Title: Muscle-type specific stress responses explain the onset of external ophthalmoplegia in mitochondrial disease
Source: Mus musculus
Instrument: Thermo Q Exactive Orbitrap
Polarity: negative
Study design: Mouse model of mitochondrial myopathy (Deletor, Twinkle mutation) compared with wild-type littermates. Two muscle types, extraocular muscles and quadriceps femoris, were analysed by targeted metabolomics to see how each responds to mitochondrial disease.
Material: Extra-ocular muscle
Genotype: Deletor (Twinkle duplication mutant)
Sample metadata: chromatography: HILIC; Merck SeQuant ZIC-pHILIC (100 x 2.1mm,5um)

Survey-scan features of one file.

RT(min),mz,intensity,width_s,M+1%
6.96,62.997,4.2e6,7,-
6.96,127.997,1.4e5,9,-
6.96,241.217,1.3e5,12,-
6.98,129.019,4.3e6,15,-
6.98,201.113,8.8e5,23,-
6.98,155.010,3.7e5,23,-
6.98,189.088,3.6e5,32,-
7.00,61.006,4.2e6,6,-
7.00,217.083,2.1e5,23,-
7.00,213.078,2.0e5,12,-
7.02,357.089,1.3e6,34,-
7.02,96.970,1.8e5,43,-
7.04,61.005,3.3e6,6,-
7.04,192.023,6.6e5,101,-
7.04,103.999,9.6e4,11,-
7.06,73.030,1.3e5,13,-
7.08,100.053,3.8e5,30,-
7.10,129.019,4.6e6,13,8
7.10,103.015,3.6e6,21,-
7.12,61.006,4.3e6,9,-
7.12,59.025,4.3e6,6,-
7.12,60.997,7.1e5,7,-
7.12,199.170,1.6e5,40,-
7.12,111.009,1.1e5,11,-
7.14,235.082,1.4e6,19,13
7.14,195.045,2.9e5,32,-
7.14,193.024,2.0e5,33,-
7.16,130.087,3.5e6,7,-
7.16,122.066,1.4e5,14,-
7.18,61.044,2.5e5,7,-
7.18,226.083,1.4e5,14,-
7.20,171.139,1.9e5,11,-
7.22,135.031,3.0e6,14,-
7.22,182.049,2.2e5,15,-
7.22,160.098,1.3e5,7,-
7.22,245.139,1.3e5,28,-
7.24,61.006,3.8e6,5,-
7.24,178.041,3.9e5,23,-
7.26,129.019,4.5e6,14,-
7.28,62.997,4.5e6,14,-
7.28,91.649,1.1e5,13,-
7.30,61.006,4.3e6,7,-
7.30,404.188,1.2e5,8,-
7.30,239.140,1.2e5,12,-
7.32,241.217,1.4e5,13,-
7.35,144.030,2.2e5,15,-
7.37,135.066,4.0e6,9,-
7.37,179.056,1.4e5,9,-
7.41,126.020,1.4e5,17,-
7.43,383.047,6.2e5,20,-
7.43,154.087,1.5e5,19,-
7.45,391.033,1.5e5,13,-
7.51,86.025,1.7e5,55,-
7.53,317.019,1.1e6,12,-
7.53,187.073,2.4e5,22,-
7.53,125.991,1.5e5,14,-
7.55,146.046,1.0e6,21,-
7.55,119.035,3.9e5,21,-
7.55,299.008,1.6e5,14,-
7.57,164.072,1.0e5,9,-
7.59,126.987,7.6e5,21,-
7.59,125.995,3.4e5,16,-
7.61,126.996,1.7e5,12,-
7.61,171.103,1.7e5,16,-
7.61,91.029,1.3e5,22,-
7.61,171.139,1.2e5,6,-
7.63,129.019,3.9e6,49,-
7.63,231.124,1.4e5,14,-
7.63,289.140,1.4e5,8,-
7.65,73.030,1.6e5,20,-
7.66,62.997,4.9e6,30,-
7.66,61.006,4.7e6,14,-
7.66,209.024,1.5e5,12,-
7.68,60.988,8.4e5,8,-
7.68,202.109,7.8e5,17,-
7.68,169.098,1.6e5,36,-
7.70,60.980,4.4e6,10,-
7.70,160.098,8.3e5,16,14
7.70,204.088,4.4e5,16,-
7.72,317.101,1.6e5,5,-
7.72,157.087,1.3e5,13,-
7.74,135.066,2.8e6,30,-
7.76,189.041,9.0e5,16,-
7.76,158.119,7.2e5,14,-
7.76,72.009,1.7e5,6,-
7.78,264.109,6.6e5,16,-
7.78,467.225,1.5e5,14,-
7.78,220.119,1.4e5,20,-
7.80,91.649,1.0e5,27,-
7.84,133.051,1.5e5,13,-
7.86,99.009,1.7e5,8,-
7.88,91.040,8.0e5,41,-
7.88,179.056,2.3e5,28,-
7.90,115.004,1.3e6,30,-
7.90,470.189,8.5e5,13,21
7.90,116.072,5.0e5,24,-
7.92,185.022,3.5e5,16,-
7.92,149.045,2.3e5,23,-
7.92,221.059,1.6e5,13,-
7.94,117.020,1.7e5,37,-
